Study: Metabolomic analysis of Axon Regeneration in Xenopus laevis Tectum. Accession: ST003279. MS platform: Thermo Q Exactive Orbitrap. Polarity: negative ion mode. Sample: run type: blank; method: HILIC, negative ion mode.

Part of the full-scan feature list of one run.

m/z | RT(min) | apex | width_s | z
96.9589 | 6.23 | 5.2e2 | 25 | -
96.9209 | 6.23 | 4.6e2 | 16 | -
121.9430 | 6.23 | 4.0e2 | 19 | -
239.9350 | 6.23 | 3.8e2 | 11 | -
208.0643 | 6.26 | 1.2e4 | 25 | 1
92.0058 | 6.26 | 9.1e3 | 6 | -
82.9529 | 6.26 | 5.8e3 | 6 | -
218.0932 | 6.26 | 3.7e3 | 25 | 1
94.9893 | 6.26 | 1.0e3 | 14 | -
87.7296 | 6.26 | 8.7e2 | 42 | -
164.9088 | 6.26 | 5.6e2 | 8 | -
90.9793 | 6.26 | 4.3e2 | 13 | -
164.8354 | 6.29 | 1.8e4 | 9 | -
190.9279 | 6.29 | 1.4e4 | 11 | -
258.9161 | 6.29 | 6.8e3 | 19 | -
127.0002 | 6.29 | 6.1e3 | 17 | -
230.8998 | 6.29 | 3.5e3 | 19 | -
204.9437 | 6.29 | 3.3e3 | 8 | -
264.9347 | 6.29 | 2.9e3 | 9 | -
316.8747 | 6.29 | 2.8e3 | 25 | -
166.8324 | 6.29 | 2.4e3 | 14 | -
150.9407 | 6.29 | 1.6e3 | 25 | -
169.8732 | 6.29 | 1.5e3 | 9 | -
325.9067 | 6.29 | 1.5e3 | 30 | -
394.8910 | 6.29 | 1.4e3 | 19 | -
288.8589 | 6.29 | 1.4e3 | 8 | -
249.9639 | 6.29 | 1.4e3 | 27 | -
145.9408 | 6.29 | 1.3e3 | 14 | -
150.8858 | 6.29 | 1.3e3 | 9 | -
192.9284 | 6.29 | 1.2e3 | 11 | -
174.8643 | 6.29 | 1.1e3 | 37 | -
340.9192 | 6.29 | 1.1e3 | 11 | -
250.8843 | 6.29 | 1.1e3 | 14 | -
317.9517 | 6.29 | 1.0e3 | 11 | -
374.8334 | 6.29 | 9.4e2 | 11 | -
171.8704 | 6.29 | 8.9e2 | 14 | -
244.0958 | 6.29 | 8.7e2 | 14 | -
256.0496 | 6.29 | 8.6e2 | 17 | -
194.9148 | 6.29 | 8.3e2 | 30 | -
182.9767 | 6.29 | 8.1e2 | 9 | -
